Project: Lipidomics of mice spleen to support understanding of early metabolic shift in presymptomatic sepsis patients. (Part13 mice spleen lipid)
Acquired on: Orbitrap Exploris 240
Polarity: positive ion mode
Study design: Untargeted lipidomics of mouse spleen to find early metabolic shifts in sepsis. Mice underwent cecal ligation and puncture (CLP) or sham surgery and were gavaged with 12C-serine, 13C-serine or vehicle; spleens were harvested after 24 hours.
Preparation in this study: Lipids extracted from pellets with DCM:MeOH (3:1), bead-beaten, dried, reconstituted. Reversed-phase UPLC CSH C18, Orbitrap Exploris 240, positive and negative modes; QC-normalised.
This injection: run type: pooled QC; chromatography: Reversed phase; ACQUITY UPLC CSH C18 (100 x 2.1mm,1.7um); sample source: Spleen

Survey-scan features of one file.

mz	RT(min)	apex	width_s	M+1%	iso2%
798.159	6.55	6.1e5	7	-	-
239.095	6.55	5.7e5	5	-	-
564.075	6.57	7.3e6	7	-	-
758.276	6.57	6.1e6	9	75	48
655.195	6.57	4.1e6	7	66	50
747.260	6.57	4.0e6	11	43	16
703.150	6.57	2.9e6	7	72	22
684.203	6.57	1.8e6	7	-	-
523.098	6.57	1.2e6	7	-	-
583.105	6.57	8.5e5	6	-	-
418.995	6.57	8.2e5	7	-	-
489.056	6.57	7.1e5	7	-	-
793.580	6.57	7.0e5	10	-	-
618.154	6.57	6.6e5	7	-	-
891.276	6.57	5.2e5	5	-	-
832.585	6.58	7.0e6	14	56	-
565.073	6.58	4.9e6	7	43	12
475.003	6.58	4.2e6	7	47	31
612.164	6.58	3.1e6	7	51	38
203.086	6.58	2.6e6	7	-	-
359.028	6.58	1.2e6	9	-	-
791.122	6.58	9.1e5	7	57	-
747.220	6.58	5.6e5	7	-	-
1046.184	6.58	5.6e5	13	102	-
596.223	6.59	6.6e5	35	-	-
814.539	6.59	5.6e5	9	-	-
525.095	6.59	5.3e5	8	-	-
709.168	6.60	7.0e6	10	50	23
658.193	6.60	8.7e5	7	-	-
761.275	6.61	1.4e6	9	49	-
717.230	6.61	1.3e6	10	-	-
712.167	6.61	5.4e5	9	-	-
834.592	6.62	1.3e6	12	-	-
818.595	6.62	6.6e5	8	-	-
969.261	6.63	3.3e6	6	83	56
917.198	6.64	1.4e6	22	30	-
792.577	6.64	1.0e6	11	-	-
369.352	6.65	3.9e6	10	-	-
570.548	6.65	3.5e6	5	44	11
816.591	6.65	3.3e6	9	50	-
742.562	6.65	2.0e6	5	51	-
798.527	6.65	1.6e6	7	52	19
629.195	6.65	1.2e6	67	-	-
812.544	6.65	7.8e5	7	60	-
775.549	6.65	7.6e5	11	27	-
738.507	6.65	7.5e5	6	-	-
714.507	6.65	6.5e5	8	37	-
772.549	6.65	6.0e5	3	-	-
917.147	6.65	5.9e5	3	-	-
882.601	6.66	3.8e6	7	54	20
794.570	6.66	2.7e6	8	51	28
730.538	6.66	1.9e6	8	50	-
300.145	6.66	5.9e5	33	-	-
972.165	6.67	1.1e6	7	-	-
974.164	6.67	8.7e5	7	64	36
706.539	6.67	8.4e5	6	48	-
790.538	6.69	3.6e6	5	46	-
370.355	6.69	1.2e6	10	-	-
893.302	6.69	8.7e5	11	77	-
766.531	6.69	7.1e5	16	-	-
716.559	6.70	1.1e6	8	43	-
762.179	6.70	6.1e5	18	-	-
766.575	6.71	4.7e6	7	56	11
986.216	6.71	2.5e6	8	87	81
762.507	6.71	2.5e6	5	48	-
973.165	6.71	9.4e5	7	-	-
820.279	6.71	6.0e5	33	-	-
718.537	6.71	5.8e5	8	44	-
1057.331	6.71	5.1e5	8	-	-
371.241	6.71	4.9e5	10	-	-
371.265	6.72	2.3e6	4	49	-
904.592	6.72	1.3e6	7	56	-
892.301	6.72	1.2e6	10	-	-
858.601	6.72	1.2e6	7	51	20
824.544	6.72	6.0e5	6	43	-
628.194	6.73	1.9e6	83	-	-
780.555	6.73	9.8e5	8	44	-
1000.268	6.74	4.8e6	7	97	96
722.549	6.74	1.8e6	4	88	-
1062.215	6.75	7.0e5	13	91	91
696.498	6.75	6.6e5	6	47	-
1058.331	6.75	4.9e5	6	59	-
725.557	6.76	7.2e6	6	45	12
1406.142	6.76	1.6e6	4	75	41
787.527	6.76	8.2e5	9	51	-
630.193	6.76	7.4e5	85	54	-
1056.332	6.76	5.7e5	6	-	-
704.515	6.76	5.3e5	6	-	-
878.162	6.76	5.3e5	9	86	32
741.528	6.77	1.3e6	10	45	20
928.591	6.78	1.6e6	6	46	19
877.158	6.78	5.6e5	5	-	-
892.257	6.79	2.3e6	7	78	60
801.162	6.79	2.0e6	7	74	66
841.153	6.79	1.1e6	5	77	61
879.244	6.79	1.0e6	6	83	46
580.192	6.79	8.5e5	7	56	30
520.225	6.80	3.1e6	7	47	27
893.192	6.80	1.4e6	7	88	79
878.244	6.80	1.0e6	6	-	-
857.129	6.80	9.7e5	5	71	68
640.231	6.82	7.4e6	7	63	43
864.230	6.82	4.0e6	7	75	64
828.552	6.84	2.8e6	8	46	18
740.522	6.84	1.7e6	8	-	-
844.526	6.84	5.9e5	7	51	33
790.577	6.86	5.8e5	9	66	-
968.259	6.87	5.2e6	11	91	81
910.218	6.88	5.2e6	16	83	-
954.244	6.88	3.0e6	12	80	70
933.127	6.88	1.9e6	10	76	79
917.149	6.88	1.1e6	12	-	-
770.570	6.88	8.2e5	10	55	28
940.228	6.89	6.0e6	13	89	77
772.528	6.89	1.7e6	7	57	17
918.147	6.89	1.1e6	12	82	-
1078.285	6.91	5.6e5	14	-	-
812.323	6.92	1.9e6	7	81	57
1164.137	6.93	2.4e6	7	97	105
1222.199	6.93	8.7e5	7	66	37
728.520	6.93	8.5e5	9	-	-
951.180	6.93	5.6e5	13	80	68
1192.168	6.93	5.1e5	6	95	109
1220.200	6.95	7.7e5	7	88	-
864.270	6.96	5.4e5	7	83	70
760.201	6.98	5.0e6	7	70	55
788.233	6.98	9.1e5	7	72	58
986.216	7.01	5.4e6	13	88	79
1000.268	7.01	2.5e6	9	91	87
1044.278	7.01	1.4e6	13	65	40
875.180	7.01	8.7e5	7	-	-
938.253	7.01	7.2e5	16	83	-
1042.278	7.02	1.6e6	12	-	-
990.214	7.02	1.5e6	13	43	19
966.280	7.02	8.7e5	8	87	-
876.182	7.02	7.9e5	7	68	41
1074.287	7.03	1.3e6	14	103	97
738.647	7.05	7.2e6	8	44	11
1014.248	7.05	1.1e6	14	89	80
989.215	7.06	2.6e6	13	-	-
1043.279	7.06	1.7e6	13	-	-
686.219	7.08	5.7e6	9	68	53
580.192	7.08	6.3e5	6	54	35
858.526	7.10	8.5e5	9	64	-
748.185	7.10	8.3e5	9	-	-
1060.232	7.11	7.7e5	7	-	-
896.164	7.11	6.7e5	8	71	73
820.170	7.11	6.5e5	22	-	-
874.490	7.11	5.6e5	9	50	-
792.591	7.12	6.4e6	8	52	15
729.589	7.12	1.0e6	9	66	-
805.265	7.12	6.2e5	6	65	-
858.600	7.13	4.7e6	8	61	17
972.180	7.14	5.0e5	5	-	-
970.187	7.14	4.9e5	6	-	-
747.188	7.15	1.6e6	8	-	-
1061.234	7.15	8.7e5	8	-	-
821.277	7.17	5.7e5	9	-	-
519.139	7.18	9.5e5	7	-	-
790.301	7.18	8.8e5	8	-	-
285.010	7.18	8.3e5	8	-	-
227.452	7.18	6.9e5	5	-	-
769.185	7.18	6.0e5	5	-	-
355.070	7.19	4.2e6	7	27	-
746.190	7.19	4.1e6	9	-	-
765.192	7.19	3.6e6	8	54	54
203.086	7.19	2.1e6	7	-	-
758.277	7.19	1.8e6	7	72	56
749.216	7.19	1.3e6	7	54	57
203.081	7.19	1.0e6	16	-	-
684.204	7.19	1.0e6	9	39	-
729.236	7.19	1.0e6	7	-	-
225.043	7.19	9.2e5	8	-	-
786.311	7.20	7.0e6	8	78	54
429.089	7.20	5.0e6	7	37	23
359.029	7.20	3.1e6	7	30	27
445.120	7.20	2.4e6	8	37	20
771.275	7.20	2.1e6	8	-	-
651.146	7.20	1.7e6	7	65	57
796.277	7.20	8.8e5	8	-	-
866.227	7.20	8.6e5	9	-	-
733.600	7.20	7.4e5	3	-	-
341.018	7.20	5.9e5	8	-	-
432.086	7.20	5.8e5	8	-	-
299.062	7.21	2.3e6	6	23	-
785.284	7.21	1.6e6	8	-	-
819.279	7.21	1.3e6	41	-	-
268.978	7.21	1.3e6	7	-	-
864.231	7.21	1.2e6	9	-	-
520.141	7.21	5.6e5	8	-	-
308.026	7.21	5.5e5	7	-	-
281.051	7.21	5.1e5	8	-	-
745.192	7.22	4.6e6	7	-	-
838.200	7.22	3.2e6	10	47	-
816.264	7.22	1.8e6	7	80	-
892.259	7.22	9.7e5	4	-	-
971.261	7.23	8.1e5	5	-	-
357.068	7.23	7.5e5	8	-	-
820.280	7.24	9.3e5	14	-	-
836.199	7.25	3.9e6	10	84	-
968.262	7.25	2.1e6	7	67	50
915.197	7.25	9.9e5	11	-	-
596.222	7.25	6.4e5	20	-	-
865.232	7.26	8.2e5	10	-	-
912.207	7.27	2.2e6	7	-	-
911.220	7.27	2.0e6	7	-	-
818.280	7.27	1.5e6	39	-	-
941.233	7.27	1.1e6	4	71	-
940.232	7.27	1.0e6	7	-	-
738.509	7.27	6.3e5	5	-	-
910.218	7.29	1.9e6	9	-	-
914.199	7.29	1.3e6	12	-	-
966.281	7.29	5.4e5	4	79	-
909.545	7.30	2.4e6	7	51	-
907.601	7.30	1.3e6	8	-	-
925.515	7.30	1.2e6	7	77	-
906.315	7.31	2.3e6	19	81	70
893.300	7.31	7.5e5	10	-	-
856.245	7.31	6.2e5	9	-	-
887.564	7.32	7.3e6	7	46	13
815.212	7.32	7.7e5	9	78	60
742.576	7.32	6.3e5	10	-	-
734.560	7.33	7.2e6	18	-	-
627.535	7.33	3.9e6	7	57	18
1000.267	7.33	2.6e6	9	98	88
932.623	7.33	7.6e5	6	-	-
743.579	7.33	5.0e5	8	-	-
754.535	7.34	2.3e6	17	-	-
1074.291	7.35	1.2e6	7	88	94
841.624	7.35	5.0e5	10	-	-
820.525	7.36	6.6e6	8	50	22
862.288	7.36	4.1e6	7	79	60
735.563	7.36	1.8e6	17	-	-
805.049	7.36	1.0e6	6	-	-
1185.344	7.36	8.2e5	5	-	-
770.511	7.36	7.6e5	16	52	-
411.264	7.36	7.5e5	5	-	-
867.522	7.36	6.7e5	10	62	-
1185.842	7.36	5.8e5	5	-	-
1219.835	7.36	5.6e5	6	-	-
821.167	7.36	5.0e5	12	-	-
858.599	7.37	3.7e6	8	55	19
762.531	7.37	1.1e6	12	50	-
801.544	7.37	1.0e6	7	96	-
786.505	7.37	8.3e5	8	53	-
793.558	7.37	7.3e5	6	138	-
1218.326	7.37	5.7e5	4	136	-
894.297	7.37	5.6e5	11	-	-
862.508	7.37	4.9e5	4	-	-
930.609	7.38	1.2e6	9	65	-
410.762	7.38	8.3e5	9	-	-
856.662	7.38	4.9e5	7	-	-
866.526	7.39	1.3e6	10	-	-
1184.842	7.39	6.0e5	7	-	-
941.546	7.39	5.6e5	9	-	-
729.589	7.39	5.5e5	8	-	-
755.536	7.40	1.1e6	16	23	-
872.539	7.40	8.0e5	8	53	-
1219.335	7.40	6.3e5	6	-	-
855.661	7.42	6.2e5	10	-	-
768.591	7.43	2.1e6	8	46	-
988.216	7.43	8.9e5	8	68	32
748.528	7.44	4.0e6	8	47	-
836.607	7.44	8.2e5	23	-	-
722.513	7.44	8.0e5	8	49	-
984.238	7.45	5.9e5	8	-	-
985.239	7.45	5.8e5	7	-	-
1064.220	7.46	7.1e5	26	-	-
750.537	7.47	5.6e5	18	-	-
659.528	7.49	7.5e5	6	-	-
680.480	7.51	5.4e5	6	-	-
884.260	7.52	7.3e6	7	-	-
788.233	7.52	3.2e6	6	74	56
898.276	7.52	3.0e6	8	-	-
761.292	7.52	1.3e6	5	72	-
821.261	7.52	1.2e6	6	-	-
858.130	7.52	5.4e5	8	-	-
914.289	7.54	8.2e5	7	-	-
729.123	7.54	6.9e5	8	-	-
754.575	7.54	6.2e5	9	-	-
355.070	7.55	1.3e6	7	35	-
690.216	7.55	1.2e6	8	-	-
972.167	7.55	8.5e5	9	81	-
841.153	7.55	6.3e5	9	-	-
864.230	7.56	3.0e6	7	85	97
766.561	7.56	1.9e6	5	39	-
224.128	7.56	1.1e6	48	-	-
881.594	7.56	8.8e5	7	-	-
842.154	7.56	6.2e5	8	-	-
859.128	7.56	5.7e5	9	-	-
922.307	7.56	5.4e5	5	-	-
878.242	7.57	4.1e6	7	89	-
885.259	7.57	3.1e6	8	45	-
912.199	7.57	2.1e6	9	91	69
892.256	7.57	1.4e6	7	-	-
899.276	7.57	1.2e6	8	41	-
818.606	7.57	1.1e6	10	-	-
727.143	7.57	7.8e5	7	68	-
802.162	7.58	1.7e6	8	63	48
893.257	7.58	1.7e6	9	-	-
518.493	7.58	9.4e5	7	-	-
974.166	7.58	8.4e5	9	-	-
843.155	7.58	5.7e5	7	-	-
373.099	7.58	5.2e5	11	-	-
834.220	7.59	1.5e6	7	-	-
536.504	7.59	1.5e6	7	31	-
835.216	7.59	1.3e6	7	-	-
1062.227	7.59	1.3e6	17	74	-
1061.237	7.59	1.3e6	7	-	-
577.519	7.59	5.9e5	10	-	-
822.170	7.60	1.3e6	5	64	-
830.567	7.61	2.9e6	8	61	-
801.159	7.61	1.7e6	14	-	-
846.540	7.61	1.0e6	9	61	-
880.590	7.61	8.9e5	8	-	-
738.529	7.61	5.8e5	6	-	-
722.553	7.62	1.7e6	6	46	-
1060.236	7.62	1.1e6	8	-	-
700.573	7.63	3.5e6	7	53	15
834.527	7.63	9.9e5	8	49	-
831.658	7.63	8.5e5	9	-	-
788.543	7.63	5.9e5	12	-	-
986.218	7.64	1.7e6	10	98	84
651.146	7.64	5.6e5	10	-	-
580.107	7.64	5.4e5	8	-	-
720.553	7.65	1.6e6	8	49	-
848.541	7.65	8.1e5	6	-	-
790.576	7.67	4.8e6	8	57	-
796.525	7.67	3.6e6	8	54	22
832.296	7.67	2.0e6	8	-	-
758.223	7.67	2.0e6	8	-	-
842.521	7.67	1.5e6	10	47	-
790.248	7.67	1.4e6	8	73	58
712.204	7.67	1.1e6	8	-	-
835.293	7.67	6.5e5	8	-	-
816.622	7.67	5.2e5	10	69	-
781.187	7.68	6.4e6	9	-	-
862.287	7.68	2.2e6	10	83	83
822.278	7.68	1.6e6	8	-	-
725.166	7.68	1.4e6	7	-	-
579.105	7.68	1.0e6	8	-	-
398.762	7.68	9.1e5	6	46	-
778.138	7.68	6.0e5	6	-	-
810.262	7.68	6.0e5	8	-	-
917.544	7.68	5.0e5	9	-	-
802.247	7.69	3.0e6	6	74	-
686.182	7.69	1.7e6	8	-	-
687.183	7.69	1.5e6	7	50	-
726.164	7.69	1.2e6	5	63	58
711.204	7.70	1.9e6	6	-	-
759.224	7.70	1.3e6	9	-	-
780.588	7.70	6.8e5	8	51	-
674.153	7.70	6.0e5	9	-	-
728.228	7.70	4.9e5	7	-	-
797.162	7.71	6.4e6	9	-	-
798.162	7.71	5.4e6	9	-	-
799.161	7.71	4.6e6	9	50	-
782.188	7.71	4.6e6	9	-	-
838.560	7.71	3.9e6	8	57	15
808.261	7.71	3.6e6	8	42	-
777.542	7.71	9.3e5	6	78	-
713.201	7.71	8.8e5	7	-	-
783.186	7.72	4.2e6	9	49	21
823.275	7.72	5.5e5	8	-	-
833.294	7.73	1.5e6	10	71	-
984.236	7.73	6.8e5	13	-	-
667.177	7.74	1.7e6	7	65	-
690.508	7.75	8.1e5	8	49	-
985.236	7.76	7.8e5	18	-	-
1001.269	7.78	1.2e6	11	-	-
852.250	7.81	5.0e6	5	-	-
731.265	7.82	2.5e6	6	-	-
878.284	7.82	1.3e6	5	80	-
906.313	7.82	1.3e6	10	78	-
1075.288	7.82	9.7e5	8	94	65
716.249	7.82	6.5e5	8	-	-
700.154	7.83	1.5e6	8	-	-
689.217	7.83	8.6e5	12	-	-
1003.266	7.83	6.5e5	9	-	-
727.246	7.84	6.2e5	8	-	-
721.162	7.85	1.3e6	7	74	67
742.283	7.86	2.3e6	8	76	-
445.120	7.86	2.3e6	9	43	24
732.263	7.86	1.1e6	8	43	-
717.590	7.86	1.0e6	8	43	-
714.251	7.86	1.0e6	9	71	-
593.158	7.87	3.1e6	7	58	37
857.228	7.87	9.4e5	7	41	-
912.288	7.87	9.0e5	7	-	-
707.228	7.88	7.4e5	7	-	-
877.157	7.88	6.3e5	7	47	45
866.239	7.88	5.0e5	6	-	-
880.261	7.89	5.7e6	8	89	70
908.292	7.89	5.4e6	8	82	69
912.197	7.89	3.8e6	7	82	80
894.277	7.89	3.4e6	8	79	64
968.258	7.89	1.8e6	8	93	82
873.159	7.89	1.7e6	8	85	90
940.228	7.89	1.5e6	8	89	75
884.258	7.89	1.1e6	8	42	-
